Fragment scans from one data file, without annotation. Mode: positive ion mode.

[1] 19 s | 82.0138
strong (>30%): 71.029
medium (5-30%): 62.024 80.034
weak (<5%): 82.014

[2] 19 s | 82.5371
strong (>30%): 71.029
medium (5-30%): 62.024 80.034

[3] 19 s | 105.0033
strong (>30%): 86.993 105.003
medium (5-30%): 68.982

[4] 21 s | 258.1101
strong (>30%): 104.107 258.110
medium (5-30%): 86.096 125.000 184.073

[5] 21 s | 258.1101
strong (>30%): 104.107 258.110
medium (5-30%): 86.096 125.000 184.073

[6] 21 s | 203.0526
strong (>30%): 203.053
medium (5-30%): 184.970

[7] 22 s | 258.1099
strong (>30%): 104.107 258.110
medium (5-30%): 125.000 184.073
weak (<5%): 86.096

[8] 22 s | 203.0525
strong (>30%): 203.053

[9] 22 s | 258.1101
strong (>30%): 104.107 258.110
medium (5-30%): 86.096 125.000 184.073

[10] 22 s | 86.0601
strong (>30%): 69.034 86.060

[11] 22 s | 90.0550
strong (>30%): 72.081 90.055

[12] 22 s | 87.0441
strong (>30%): 87.044
medium (5-30%): 70.037

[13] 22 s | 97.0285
strong (>30%): 97.028
medium (5-30%): 69.034

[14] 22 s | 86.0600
strong (>30%): 84.044 86.060

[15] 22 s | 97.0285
strong (>30%): 97.028
medium (5-30%): 69.034

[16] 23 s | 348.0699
strong (>30%): 136.062 348.070
weak (<5%): 97.028

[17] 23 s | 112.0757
strong (>30%): 84.044 112.076

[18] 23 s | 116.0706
strong (>30%): 70.065
medium (5-30%): 116.071

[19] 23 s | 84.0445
strong (>30%): 56.050 84.044

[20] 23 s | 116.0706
strong (>30%): 70.065
medium (5-30%): 116.071

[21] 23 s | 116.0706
strong (>30%): 70.065
medium (5-30%): 116.071

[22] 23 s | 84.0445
strong (>30%): 84.044
medium (5-30%): 81.034

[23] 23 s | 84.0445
strong (>30%): 56.050 84.044

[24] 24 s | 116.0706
strong (>30%): 70.065
medium (5-30%): 116.071

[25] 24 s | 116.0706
strong (>30%): 70.065
medium (5-30%): 116.071

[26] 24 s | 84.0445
strong (>30%): 56.050 84.044

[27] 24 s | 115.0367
strong (>30%): 115.037

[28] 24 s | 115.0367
strong (>30%): 70.065

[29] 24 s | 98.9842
strong (>30%): 98.984

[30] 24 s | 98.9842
strong (>30%): 98.984
weak (<5%): 81.070

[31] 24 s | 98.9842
strong (>30%): 98.984
weak (<5%): 81.070

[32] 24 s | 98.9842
strong (>30%): 98.984
medium (5-30%): 81.070

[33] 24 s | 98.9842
strong (>30%): 98.984
medium (5-30%): 81.070

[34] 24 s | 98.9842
strong (>30%): 98.984
medium (5-30%): 81.070

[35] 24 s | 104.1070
strong (>30%): 104.107

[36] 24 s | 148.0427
strong (>30%): 148.043
medium (5-30%): 145.050

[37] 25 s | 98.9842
strong (>30%): 98.984
weak (<5%): 81.070

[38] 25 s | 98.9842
strong (>30%): 98.984
weak (<5%): 81.070

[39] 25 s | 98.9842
strong (>30%): 98.984
medium (5-30%): 81.070 87.004

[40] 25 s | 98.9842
strong (>30%): 98.984
medium (5-30%): 81.070

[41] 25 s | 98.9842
strong (>30%): 98.984
medium (5-30%): 81.070

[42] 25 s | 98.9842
strong (>30%): 98.984
medium (5-30%): 81.070

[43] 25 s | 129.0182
strong (>30%): 128.019 129.018

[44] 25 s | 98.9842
strong (>30%): 98.984

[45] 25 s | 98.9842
strong (>30%): 98.984

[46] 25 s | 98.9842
strong (>30%): 98.984
weak (<5%): 81.070

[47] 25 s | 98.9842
strong (>30%): 98.984
medium (5-30%): 87.004

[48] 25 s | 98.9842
strong (>30%): 98.984
medium (5-30%): 81.070

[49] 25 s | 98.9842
strong (>30%): 98.984
medium (5-30%): 81.070

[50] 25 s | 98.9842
strong (>30%): 98.984
medium (5-30%): 81.070

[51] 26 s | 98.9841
strong (>30%): 98.984
weak (<5%): 69.034 71.049

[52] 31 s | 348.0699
strong (>30%): 136.062
medium (5-30%): 348.070
weak (<5%): 97.028

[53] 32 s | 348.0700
strong (>30%): 136.062 348.070
weak (<5%): 97.028

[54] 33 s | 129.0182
strong (>30%): 68.997 112.076
medium (5-30%): 84.044 84.081

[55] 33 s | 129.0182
strong (>30%): 68.997

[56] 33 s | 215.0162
strong (>30%): 215.017
medium (5-30%): 58.065

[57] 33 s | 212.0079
strong (>30%): 111.002 134.005 143.011 144.007 156.997 158.995 166.002 180.000 189.005
medium (5-30%): 153.013 177.007

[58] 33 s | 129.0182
strong (>30%): 68.997
medium (5-30%): 129.018

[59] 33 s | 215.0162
strong (>30%): 215.017
medium (5-30%): 58.065

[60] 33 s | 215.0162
strong (>30%): 215.016
medium (5-30%): 58.065

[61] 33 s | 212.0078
strong (>30%): 111.002 134.005 143.010 144.007 156.997 166.002 180.000 189.005
medium (5-30%): 158.995 177.007

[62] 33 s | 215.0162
strong (>30%): 215.017
medium (5-30%): 58.065

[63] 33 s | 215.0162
strong (>30%): 215.016
medium (5-30%): 58.065

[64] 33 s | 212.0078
strong (>30%): 111.002 134.005 143.010 144.007 156.997 158.995 166.002 180.000 189.005
medium (5-30%): 153.013 177.007

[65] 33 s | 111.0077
strong (>30%): 68.997

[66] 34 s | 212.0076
strong (>30%): 134.005 143.010 144.007 156.997 158.995 166.002 180.000 189.005

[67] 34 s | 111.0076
strong (>30%): 111.008
medium (5-30%): 110.009

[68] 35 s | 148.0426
strong (>30%): 85.011

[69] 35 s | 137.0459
strong (>30%): 137.046
medium (5-30%): 95.086

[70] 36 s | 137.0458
strong (>30%): 137.046

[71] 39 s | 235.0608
strong (>30%): 235.061

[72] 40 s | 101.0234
strong (>30%): 101.023
medium (5-30%): 97.028

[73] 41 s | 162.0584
strong (>30%): 116.053

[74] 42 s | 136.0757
strong (>30%): 136.076

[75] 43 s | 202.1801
strong (>30%): 202.180

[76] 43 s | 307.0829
strong (>30%): 307.083

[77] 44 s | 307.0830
strong (>30%): 84.044 130.050

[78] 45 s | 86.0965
strong (>30%): 86.060

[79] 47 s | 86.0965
strong (>30%): 69.070 86.096

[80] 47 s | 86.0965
strong (>30%): 71.073 86.096

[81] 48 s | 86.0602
strong (>30%): 84.081 86.060

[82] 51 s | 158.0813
strong (>30%): 112.076 158.081

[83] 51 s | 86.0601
strong (>30%): 86.060
medium (5-30%): 69.070

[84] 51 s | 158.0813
strong (>30%): 112.076 158.081
medium (5-30%): 84.044

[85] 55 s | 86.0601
strong (>30%): 86.060 86.096

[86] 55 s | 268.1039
strong (>30%): 136.062 268.104

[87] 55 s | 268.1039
strong (>30%): 136.062
medium (5-30%): 268.104

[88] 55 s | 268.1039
strong (>30%): 136.062 268.104

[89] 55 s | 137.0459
strong (>30%): 137.046

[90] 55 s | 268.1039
strong (>30%): 136.062
medium (5-30%): 268.104

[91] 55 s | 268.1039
strong (>30%): 136.062 268.104
